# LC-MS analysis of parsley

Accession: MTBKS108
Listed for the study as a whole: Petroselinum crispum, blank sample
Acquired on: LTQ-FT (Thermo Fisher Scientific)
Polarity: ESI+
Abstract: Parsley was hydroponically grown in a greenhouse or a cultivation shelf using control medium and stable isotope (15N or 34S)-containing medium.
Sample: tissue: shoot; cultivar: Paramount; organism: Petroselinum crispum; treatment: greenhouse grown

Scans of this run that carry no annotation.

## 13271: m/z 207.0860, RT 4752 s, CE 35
188.9924; 100
176.0079; 84
151.1092; 82
133.0157; 46
128.9501; 34
146.9587; 26
177.0840; 20
145.0661; 20
192.0878; 19
174.9640; 17
89.0244; 15
179.0495; 12
110.9296; 10
148.9449; 7
163.0570; 6
161.1309; 5
165.0838; 5
68.9117; 4

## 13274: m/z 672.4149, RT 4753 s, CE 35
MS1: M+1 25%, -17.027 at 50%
475.4707; 100
629.3465; 74
366.8286; 69
654.4611; 60
637.1418; 57
606.1506; 52
628.5367; 47
399.3723; 43
626.0959; 43
529.3338; 38
464.3156; 36
558.5052; 34
663.4094; 31
544.2973; 31
655.2820; 29
427.3137; 24
270.0897; 23
412.3538; 23

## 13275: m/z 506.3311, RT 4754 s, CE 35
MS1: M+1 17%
488.4048; 100
301.1392; 81
326.4038; 70
302.0524; 68
327.1312; 57
469.9846; 55
253.0757; 40
283.9901; 36
351.2365; 36
489.4788; 34
281.2079; 27
312.3032; 26
309.2017; 25
374.2749; 24
333.9227; 23
163.1692; 19
219.9663; 18
445.9668; 17

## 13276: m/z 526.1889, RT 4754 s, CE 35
508.4999; 100
509.2104; 51
507.6971; 41
347.3367; 34
518.3466; 30
383.7795; 27
452.4654; 24
422.3152; 24
455.2543; 20
465.3633; 16
213.0082; 14
291.2719; 14
489.2921; 13
517.2261; 13
352.4084; 13
480.3218; 13
307.0828; 13
435.4834; 11

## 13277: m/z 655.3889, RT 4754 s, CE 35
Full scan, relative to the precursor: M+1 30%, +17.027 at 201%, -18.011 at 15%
637.4973; 100
638.9048; 46
595.4722; 40
597.1163; 34
636.5787; 31
272.0514; 27
553.0806; 26
549.3740; 21
525.2553; 16
450.7783; 15
521.3944; 14
499.0942; 14
430.2415; 14
455.5444; 13
474.9396; 12
395.2548; 12
539.0710; 12
652.2563; 11

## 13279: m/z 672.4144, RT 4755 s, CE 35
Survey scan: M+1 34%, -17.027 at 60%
475.4401; 100
654.5306; 77
605.7253; 66
525.3982; 60
394.2430; 39
619.2147; 27
267.0362; 25
498.3094; 23
598.0522; 23
482.2043; 22
403.2842; 21
452.1727; 21
383.1456; 21
488.3554; 20
331.0526; 20
552.0656; 17
636.3758; 16
523.6661; 15

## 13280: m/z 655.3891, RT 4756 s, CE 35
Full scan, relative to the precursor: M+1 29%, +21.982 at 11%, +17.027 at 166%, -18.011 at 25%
637.3779; 100
525.1899; 34
399.1738; 23
495.3333; 16
640.7769; 15
381.1724; 14
406.4704; 12
634.7336; 11
293.2028; 10
272.9491; 10
367.2440; 9
597.4062; 9
467.5515; 8
581.3800; 8
509.1935; 8
477.2768; 7
431.2385; 7
638.2358; 7

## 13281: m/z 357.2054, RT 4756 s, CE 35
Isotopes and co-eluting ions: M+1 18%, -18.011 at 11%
339.3011; 100
165.0976; 28
283.1170; 10
191.0656; 8
221.2221; 6
257.1115; 6
176.9594; 6
299.1106; 5
224.9469; 4
269.1987; 4
297.2884; 4
311.0900; 4
342.3532; 4
327.1325; 4
275.1065; 3
245.2659; 3
282.3544; 3
150.9381; 3

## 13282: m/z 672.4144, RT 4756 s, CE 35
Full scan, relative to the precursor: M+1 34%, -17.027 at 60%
654.8964; 100
629.1847; 74
655.7239; 71
469.0707; 66
524.7819; 60
501.4667; 59
572.0479; 54
359.1273; 52
527.3814; 45
427.1976; 44
541.0381; 37
627.0078; 35
439.3090; 35
594.6927; 34
332.2118; 33
637.8596; 32
399.4931; 30
293.2200; 28

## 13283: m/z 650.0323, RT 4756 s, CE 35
631.4017; 100
271.1047; 67
605.1022; 59
518.0860; 53
432.4580; 52
287.0579; 48
592.2494; 48
361.1487; 40
539.2261; 38
192.0578; 38
596.4611; 36
429.5111; 32
603.6797; 31
613.4053; 31
589.4800; 28
575.6641; 28
477.2192; 27
435.2047; 27

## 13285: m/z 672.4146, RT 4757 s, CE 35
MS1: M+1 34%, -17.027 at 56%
655.4631; 100
327.3491; 40
587.3177; 37
542.3486; 36
637.5439; 36
541.1294; 34
457.3430; 33
409.2748; 31
629.5026; 30
641.3864; 27
615.7502; 24
455.1973; 21
491.2643; 21
493.4207; 20
403.0696; 19
599.4357; 19
654.6525; 17
332.3938; 17

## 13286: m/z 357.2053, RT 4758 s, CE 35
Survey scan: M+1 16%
339.2176; 100
165.1056; 21
338.3538; 13
217.2036; 9
296.9604; 7
283.1825; 6
321.2460; 5
340.2602; 4
311.0637; 4
199.0521; 3
233.0283; 3
175.0196; 3
315.1887; 3
241.2611; 2
137.0516; 2
329.3472; 2
255.1238; 2

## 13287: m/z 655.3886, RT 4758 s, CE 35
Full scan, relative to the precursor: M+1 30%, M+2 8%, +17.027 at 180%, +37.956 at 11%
638.0437; 100
610.0567; 54
538.0312; 46
440.1428; 36
434.0980; 34
319.1940; 30
562.1697; 29
624.4145; 29
492.1492; 28
399.2041; 28
502.2909; 27
515.0579; 27
567.9667; 26
322.3302; 26
572.8350; 23
593.3625; 22
256.1447; 22
326.1951; 21

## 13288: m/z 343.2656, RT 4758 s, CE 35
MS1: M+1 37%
325.2349; 100
307.2896; 4

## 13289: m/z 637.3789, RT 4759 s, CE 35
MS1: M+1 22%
313.3548; 100
457.2028; 66
475.1973; 13
301.2198; 9
505.1807; 8
439.3404; 7
409.2227; 6
619.4395; 6
239.2839; 3
355.2096; 2

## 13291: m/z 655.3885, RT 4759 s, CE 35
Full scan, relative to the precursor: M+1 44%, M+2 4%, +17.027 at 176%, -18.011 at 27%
637.9302; 100
638.6351; 68
482.2737; 46
596.5203; 37
523.0390; 32
354.3527; 30
624.1627; 28
585.7623; 28
495.1560; 28
280.3299; 27
492.3895; 27
480.2989; 25
588.1126; 23
456.1488; 23
335.2772; 21
442.9875; 20
608.3382; 20
407.9481; 20

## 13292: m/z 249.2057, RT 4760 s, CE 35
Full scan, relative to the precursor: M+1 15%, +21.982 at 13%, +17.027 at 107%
173.0208; 100
114.8490; 34
231.0589; 15
116.8832; 12
175.1244; 5
100.9916; 5
221.0869; 3
191.0544; 3
192.9715; 3

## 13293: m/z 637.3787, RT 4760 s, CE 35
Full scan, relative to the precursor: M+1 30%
313.3579; 100
457.2279; 53
301.1466; 12
439.1012; 12
475.0632; 9
619.2278; 6
505.0776; 4
409.2373; 4
397.3257; 3
421.3238; 3
383.2524; 3
385.2244; 3

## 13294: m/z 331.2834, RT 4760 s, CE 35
313.3019; 100
252.8668; 6
254.9601; 4

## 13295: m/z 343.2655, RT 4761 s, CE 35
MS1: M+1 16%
325.2180; 100
307.2115; 5

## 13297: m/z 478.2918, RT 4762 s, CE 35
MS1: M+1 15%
460.1773; 100
337.3318; 100
263.2645; 5
417.1863; 4
306.3732; 3
245.2000; 2

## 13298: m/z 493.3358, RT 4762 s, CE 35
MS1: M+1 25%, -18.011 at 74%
475.4026; 100
457.3340; 38
434.8260; 37
405.2613; 23
430.9074; 20
447.4957; 20
345.1924; 18
421.2662; 16
476.4236; 15
212.0117; 15
407.4266; 15
188.8601; 15
285.1776; 14
317.9467; 13
279.1735; 12
347.6738; 12
312.3624; 12
353.3072; 12

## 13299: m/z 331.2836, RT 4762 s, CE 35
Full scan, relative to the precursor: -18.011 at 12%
313.2450; 100
252.9771; 4
254.7832; 2
271.1310; 2

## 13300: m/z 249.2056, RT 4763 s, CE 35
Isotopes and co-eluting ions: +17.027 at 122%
172.9488; 100
231.0730; 19
116.9579; 13
100.9363; 8
174.9086; 8
228.0405; 4
192.9442; 3
203.1546; 3
189.0128; 2
221.1491; 2

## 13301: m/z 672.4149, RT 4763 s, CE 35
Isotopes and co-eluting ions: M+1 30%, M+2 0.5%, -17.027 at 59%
593.6086; 100
656.5103; 28
512.4180; 15
266.3123; 12
240.1444; 11
458.3798; 9
452.4389; 7
353.3022; 7
455.1354; 6
504.9952; 5
513.0624; 4
573.0166; 4
372.2679; 4
331.2924; 4
322.2227; 4
248.7572; 3
386.2286; 3
518.4673; 3

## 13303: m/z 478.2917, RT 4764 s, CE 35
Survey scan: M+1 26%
460.1319; 100
337.3619; 88
263.3025; 4
417.0482; 3

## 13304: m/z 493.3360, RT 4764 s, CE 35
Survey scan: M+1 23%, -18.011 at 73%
475.3618; 100
419.3517; 48
335.3028; 41
323.0054; 37
433.1452; 29
289.7173; 25
367.7207; 24
237.0015; 23
229.0209; 23
348.3357; 21
333.2969; 19
331.3546; 17
387.2755; 17
293.3455; 17
363.3926; 17
407.1462; 17
349.1252; 16
263.0628; 16

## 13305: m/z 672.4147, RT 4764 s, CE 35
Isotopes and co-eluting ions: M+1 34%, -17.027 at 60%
593.5162; 100
347.2795; 59
512.2620; 11
347.9106; 8
639.2380; 8
655.9120; 7
656.6083; 7
513.3947; 4
266.0533; 4
591.5014; 4
605.3311; 4
403.1681; 3
283.1288; 3
565.8498; 3
487.0881; 2
234.9212; 2
585.6019; 2
611.2750; 2

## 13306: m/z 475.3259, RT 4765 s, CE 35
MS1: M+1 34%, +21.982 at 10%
313.2711; 100
271.1867; 50
457.2466; 25
385.3310; 6
239.1655; 4
383.2845; 4
183.0539; 3
439.0854; 3
201.1197; 3
257.2529; 2

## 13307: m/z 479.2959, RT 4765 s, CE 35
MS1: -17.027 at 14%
461.2094; 100
338.3525; 78
337.2318; 13
435.3684; 5
418.2312; 3
264.2304; 3
391.1545; 2

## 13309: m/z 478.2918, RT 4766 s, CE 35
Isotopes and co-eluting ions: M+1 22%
461.1534; 100
338.3936; 75
435.4200; 7
264.2700; 4
419.3474; 2
246.1937; 2

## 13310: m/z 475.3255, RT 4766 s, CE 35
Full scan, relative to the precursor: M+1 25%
313.2599; 100
271.0413; 47
457.3594; 21
385.2047; 4
238.9526; 4
383.1704; 3
439.2971; 3
201.0851; 2
183.0637; 2
355.2486; 2
257.2155; 2

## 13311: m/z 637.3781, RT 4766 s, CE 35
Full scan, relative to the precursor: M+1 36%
314.3196; 100
458.3544; 77
313.2429; 72
457.2128; 30
440.3426; 15
620.3320; 13
476.3475; 12
475.3374; 11
208.2530; 8
385.2411; 5
576.3101; 4
384.1427; 4
422.3811; 3
506.2109; 3
356.2913; 3
192.9251; 2
409.1201; 2
330.1583; 2

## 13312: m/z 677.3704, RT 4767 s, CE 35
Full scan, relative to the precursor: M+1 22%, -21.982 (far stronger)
515.3410; 100
516.3477; 14
365.1470; 7
421.1235; 6

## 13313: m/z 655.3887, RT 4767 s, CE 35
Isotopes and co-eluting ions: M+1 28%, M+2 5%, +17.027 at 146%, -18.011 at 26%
527.1667; 100
495.1810; 80
639.6113; 77
641.5398; 71
439.3665; 69
339.1964; 59
640.2693; 55
596.1429; 52
469.2690; 48
597.5140; 40
499.4672; 37
413.1118; 37
509.3150; 35
627.5372; 33
449.1248; 31
425.2583; 29
493.3646; 29
423.1992; 28

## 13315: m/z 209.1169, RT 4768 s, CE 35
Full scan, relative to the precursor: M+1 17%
194.0339; 100
168.0826; 36
181.0285; 11
177.0580; 7

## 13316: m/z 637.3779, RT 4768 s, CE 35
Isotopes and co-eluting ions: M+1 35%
314.2787; 100
458.3209; 74
313.2768; 73
457.2159; 23
440.2005; 19
476.3799; 14
208.1005; 9
384.9905; 6
439.2166; 6
475.2921; 5
331.2830; 5
301.1219; 4
331.9565; 4
620.8423; 4
410.4642; 4
398.2012; 3
302.2319; 3
201.0153; 3

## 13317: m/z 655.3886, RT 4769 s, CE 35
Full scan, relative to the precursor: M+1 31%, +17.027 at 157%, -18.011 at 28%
639.1185; 100
625.2415; 49
583.4288; 31
501.4169; 31
473.3408; 30
565.3402; 29
597.3660; 27
609.3527; 23
396.2049; 21
544.4515; 18
415.3445; 18
610.8533; 18
343.0571; 18
549.5707; 18
595.5952; 17
355.3899; 17
495.3505; 17
369.2690; 15

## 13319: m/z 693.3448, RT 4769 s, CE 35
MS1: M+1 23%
675.4516; 100
674.3237; 67
293.1841; 63
493.2878; 57
270.9896; 56
521.2660; 51
561.5356; 47
635.5682; 40
565.1808; 37
588.1432; 37
629.4175; 35
385.1822; 32
523.5107; 31
519.0982; 28
585.5672; 26
451.0632; 25
555.5103; 24
633.6577; 24

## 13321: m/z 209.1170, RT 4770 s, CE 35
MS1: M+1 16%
194.0212; 100
168.0076; 34
181.0507; 11
177.0337; 7

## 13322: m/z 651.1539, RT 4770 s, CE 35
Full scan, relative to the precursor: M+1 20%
271.0598; 100
519.0775; 63
565.0995; 6
433.0801; 4
475.1262; 3

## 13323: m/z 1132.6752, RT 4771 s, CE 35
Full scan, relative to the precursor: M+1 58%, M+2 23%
970.2772; 100
492.4846; 58
610.2887; 54
1096.7388; 48
631.2609; 17
748.9679; 13

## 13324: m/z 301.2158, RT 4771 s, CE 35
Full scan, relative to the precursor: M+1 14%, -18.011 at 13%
283.1756; 100
286.0482; 95
225.1217; 34
243.2254; 31
265.2080; 20
287.1131; 13
227.1526; 6
269.1945; 6
185.1319; 5
209.0901; 4
241.1390; 4
223.2034; 3
133.0456; 2
189.1914; 2

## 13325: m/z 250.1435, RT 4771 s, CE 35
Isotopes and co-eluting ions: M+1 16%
232.2083; 100
222.1928; 84
208.0637; 70
162.2049; 66
204.1382; 66
119.9142; 53
235.1569; 51
136.0300; 39
209.2146; 38
194.1303; 33
115.9679; 31
94.0171; 20
99.9853; 14
232.9334; 13
100.9707; 13
178.1360; 12
202.2117; 11
214.2201; 10

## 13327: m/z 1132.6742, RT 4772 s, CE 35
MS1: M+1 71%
956.3606; 100
455.4089; 75
1034.6626; 59
1040.3284; 53
581.4801; 53
764.2974; 51
515.5771; 44
823.5673; 34

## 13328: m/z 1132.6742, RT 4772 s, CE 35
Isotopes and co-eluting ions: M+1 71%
1000.7698; 100
397.3900; 91
883.8741; 90
1114.8728; 57
687.2919; 57
1115.5093; 56
782.5923; 40
927.6028; 31
480.5661; 30
940.8802; 22

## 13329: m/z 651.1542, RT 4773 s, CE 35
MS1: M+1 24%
271.1344; 100
519.0485; 60
565.0423; 6
433.0595; 4
475.1559; 3
403.1556; 3
632.2935; 2

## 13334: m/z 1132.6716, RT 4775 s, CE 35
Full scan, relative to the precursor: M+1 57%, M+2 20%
1004.1719; 100
957.6371; 84
968.9559; 71
971.1405; 64
689.1653; 51
847.0299; 39
927.8766; 36
1115.3021; 26

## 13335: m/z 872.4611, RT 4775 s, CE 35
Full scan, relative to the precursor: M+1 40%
657.4373; 100
675.3834; 94
840.3598; 37
639.4030; 26
583.0850; 23
499.4594; 16
819.5184; 14
854.5791; 13
837.3542; 11
481.3018; 8
741.5349; 7
710.2885; 7
425.1214; 7
525.2552; 6
587.0042; 5
791.5934; 5
655.4352; 5
831.8136; 4

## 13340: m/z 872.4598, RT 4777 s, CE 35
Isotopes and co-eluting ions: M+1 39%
657.4396; 100
675.3289; 88
840.2949; 31
819.4059; 19
583.0493; 18
639.2249; 15
499.3675; 13
836.8213; 12
333.1093; 8
547.4321; 7
540.3730; 6
565.4187; 6
783.4725; 6
425.2124; 4
481.3954; 4
546.8072; 4
692.5540; 3
738.2463; 3

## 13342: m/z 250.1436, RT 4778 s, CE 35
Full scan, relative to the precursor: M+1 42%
231.9584; 100
242.0928; 33
234.9734; 27
222.1296; 22
234.1105; 19
207.0605; 19
161.9463; 19
204.1480; 18
208.1342; 15
209.0142; 11
136.0225; 11
173.9922; 10
134.0370; 10
190.0649; 8
138.0982; 7
117.0160; 7
177.0268; 6
95.9129; 6

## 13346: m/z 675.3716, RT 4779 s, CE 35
657.3221; 100
583.3521; 70
499.3674; 66
639.3001; 34
565.4495; 20
547.3625; 19
593.9575; 19
537.4318; 10
501.3969; 10
481.2314; 9
601.4166; 9
407.4134; 9
529.3852; 8
539.4484; 6
617.1879; 6
519.4251; 6
347.3646; 6
291.1809; 6

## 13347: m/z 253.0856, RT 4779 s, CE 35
150.9543; 100
235.1342; 19
238.1573; 15
225.1893; 15
128.9965; 11
166.9082; 10
197.1669; 7
102.9870; 5
217.0230; 4
168.8689; 4
211.0476; 3
207.0634; 3
194.8958; 3
122.8867; 3
177.0967; 3
151.9949; 3
234.2283; 2
155.0030; 2

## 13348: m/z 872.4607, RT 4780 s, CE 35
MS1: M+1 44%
676.2862; 100
658.5117; 84
657.8781; 40
500.0721; 22
696.8523; 20
556.4256; 18
502.4288; 14
467.3684; 14
640.3654; 14
426.2595; 14
407.2750; 13
272.9443; 13
849.7205; 12
583.3515; 12
829.5903; 11
766.4547; 11
815.3475; 11
425.4562; 10

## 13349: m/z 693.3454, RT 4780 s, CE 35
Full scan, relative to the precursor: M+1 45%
675.2595; 100
271.1431; 51
531.4020; 33
508.5957; 31
605.1994; 23
676.4788; 23
433.0545; 23
674.2178; 18
491.4334; 17
630.8111; 16
427.2755; 14
519.2824; 14
513.5652; 14
523.2026; 13
505.2876; 13
373.0753; 13
622.8256; 12
658.6854; 10

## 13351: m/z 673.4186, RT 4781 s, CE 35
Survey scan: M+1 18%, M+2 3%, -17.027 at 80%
657.3012; 100
499.3790; 50
583.4064; 35
565.3173; 23
639.3868; 22
601.2451; 11
547.4040; 9
407.4293; 7
501.4819; 7
500.3386; 6
557.4493; 5
529.3836; 5
481.5001; 5
333.2497; 5
511.1740; 4
427.2417; 4
593.9991; 4
617.4718; 4

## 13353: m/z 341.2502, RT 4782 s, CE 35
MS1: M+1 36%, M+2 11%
323.2222; 100
149.1182; 9
243.2092; 8
247.2753; 5
217.1440; 3
121.0752; 3
285.0698; 2
135.1617; 2
160.9954; 2
305.2933; 2
191.0960; 2
245.1315; 2

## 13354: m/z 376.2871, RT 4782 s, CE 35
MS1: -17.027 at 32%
358.3189; 100
341.0283; 45
327.2760; 37
345.0319; 33
348.0941; 32
359.2383; 27
309.7651; 21
333.3020; 15
286.2200; 14
117.9440; 14
190.8615; 12
331.9934; 12
330.2650; 12
314.1230; 11
322.8472; 11
247.2226; 11
340.2534; 9
349.2998; 9

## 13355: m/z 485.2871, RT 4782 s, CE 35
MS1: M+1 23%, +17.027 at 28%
467.3437; 100
311.2047; 46
313.1908; 46
353.3902; 40
307.1582; 40
367.3940; 39
427.2326; 33
439.3853; 33
271.2108; 29
449.3263; 28
425.4164; 25
355.3274; 24
369.4305; 24
397.1560; 22
476.8683; 20
431.2435; 19
259.2821; 18
375.4120; 17

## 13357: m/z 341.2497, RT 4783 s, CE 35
323.2224; 100
149.0692; 10
243.1696; 6
135.0928; 4
305.1914; 3
313.3003; 3
121.0272; 3
217.1198; 3
161.0530; 3
191.0751; 2
175.0342; 2

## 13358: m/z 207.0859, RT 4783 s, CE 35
151.0385; 100
189.1053; 96
132.9804; 57
146.9299; 36
176.1500; 32
129.0765; 31
145.0443; 29
177.0575; 21
88.9133; 18
179.1040; 14
110.9294; 13
175.0162; 11
192.1080; 11
149.0707; 8
165.0639; 7
68.9603; 6
82.9947; 5
189.9740; 5

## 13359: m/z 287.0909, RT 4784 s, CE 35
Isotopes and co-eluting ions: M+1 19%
203.0073; 100
202.1488; 6
201.0378; 3

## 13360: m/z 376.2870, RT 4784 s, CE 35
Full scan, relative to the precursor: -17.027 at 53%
327.2363; 100
359.2641; 82
328.2664; 82
344.2095; 49
255.0982; 44
320.2697; 44
346.1012; 44
252.1768; 40
313.2600; 36
278.3258; 33
303.0246; 33
302.2548; 33
218.0274; 32
368.8903; 32
316.1397; 30
299.0753; 28
319.2910; 27
115.0749; 26

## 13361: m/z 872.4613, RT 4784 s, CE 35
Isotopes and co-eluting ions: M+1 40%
841.4378; 100
658.3731; 94
500.4040; 86
676.4767; 81
675.6695; 71
790.8600; 54
640.5869; 49
499.2190; 44
837.7051; 34
657.3460; 26
693.0395; 25
482.4329; 24
815.8936; 22
786.7374; 21
855.3716; 21
450.3099; 20
711.5240; 20
614.6203; 19

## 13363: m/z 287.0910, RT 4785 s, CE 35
202.9176; 100
201.0341; 3

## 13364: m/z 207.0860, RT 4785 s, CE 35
189.0402; 100
151.0319; 88
133.0339; 38
128.9724; 30
175.9909; 29
146.8640; 28
145.0598; 27
88.9975; 17
177.0565; 14
111.0230; 11
179.0504; 10
68.9399; 8
174.9585; 6
148.9298; 6
160.9952; 6
163.1143; 5
165.0424; 4
192.0617; 3

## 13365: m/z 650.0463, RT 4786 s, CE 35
631.4963; 100
271.1335; 66
632.5623; 43
251.0573; 36
575.2518; 36
387.1937; 35
367.1870; 31
517.6782; 29
501.3774; 29
527.1620; 28
480.8131; 26
391.2065; 26
225.0475; 25
590.3970; 25
593.2365; 24
317.0955; 24
272.1809; 23
424.3342; 22

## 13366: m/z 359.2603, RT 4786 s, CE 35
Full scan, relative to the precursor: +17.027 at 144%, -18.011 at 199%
341.2203; 100
251.2927; 18
179.0597; 14
106.0212; 14
162.8892; 10
323.0717; 8
135.1538; 7
283.1217; 7
264.9995; 7
350.4033; 6
193.0843; 6
174.1710; 6
203.2029; 5
149.1099; 5
161.0157; 5
312.2391; 5
321.3916; 5
317.1750; 5

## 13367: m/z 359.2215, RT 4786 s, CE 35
341.4087; 100
340.6788; 88
322.9761; 27
190.8958; 19
299.2293; 18
314.2397; 13
331.3336; 11
317.0240; 10
285.2125; 8
315.3506; 8
151.1596; 8
271.2022; 8
205.0450; 7
313.2080; 6
259.1021; 5
300.0177; 5
232.2145; 5
198.9400; 5

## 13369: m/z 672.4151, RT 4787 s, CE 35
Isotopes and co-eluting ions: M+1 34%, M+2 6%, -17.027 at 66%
637.1566; 100
653.2079; 74
474.9316; 72
611.2925; 69
654.0837; 54
253.1676; 47
586.9603; 46
264.1764; 46
466.3089; 44
629.3499; 41
654.8814; 39
491.7952; 39
267.0373; 37
625.9125; 36
468.2292; 34
555.2153; 33
219.0921; 29
554.5062; 29

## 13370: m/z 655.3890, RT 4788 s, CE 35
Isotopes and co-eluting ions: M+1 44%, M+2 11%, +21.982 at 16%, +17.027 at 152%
636.6006; 100
637.5473; 63
491.0552; 56
447.2870; 41
624.0396; 35
554.2844; 34
451.7090; 33
509.6208; 33
339.1727; 30
595.6437; 29
319.2576; 29
507.5989; 28
635.8773; 28
581.5338; 28
395.2965; 27
597.3130; 27
493.4797; 27
521.3087; 26

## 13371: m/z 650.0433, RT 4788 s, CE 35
631.3647; 100
271.0041; 98
546.8226; 41
632.4617; 34
613.3544; 32
531.4107; 30
617.4937; 29
445.0582; 28
272.0340; 24
461.4635; 24
557.1238; 21
591.4501; 19
593.5292; 19
474.9832; 19
293.3276; 18
592.4338; 16
489.9674; 16
371.2973; 15

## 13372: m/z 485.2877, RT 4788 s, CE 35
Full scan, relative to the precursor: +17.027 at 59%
467.2520; 100
309.1148; 23
427.4106; 21
369.1120; 18
390.2661; 16
370.9705; 15
453.1184; 13
246.9226; 12
367.4504; 12
208.1865; 12
457.2878; 11
339.2819; 11
221.1007; 11
181.0646; 11
207.2654; 11
299.3430; 10
281.0052; 10
454.7663; 10

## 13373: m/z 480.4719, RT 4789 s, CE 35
462.2118; 100
339.3317; 54
337.2781; 15
338.2691; 12
419.3808; 3
418.7799; 3
463.1599; 3
264.3307; 3
423.3094; 2
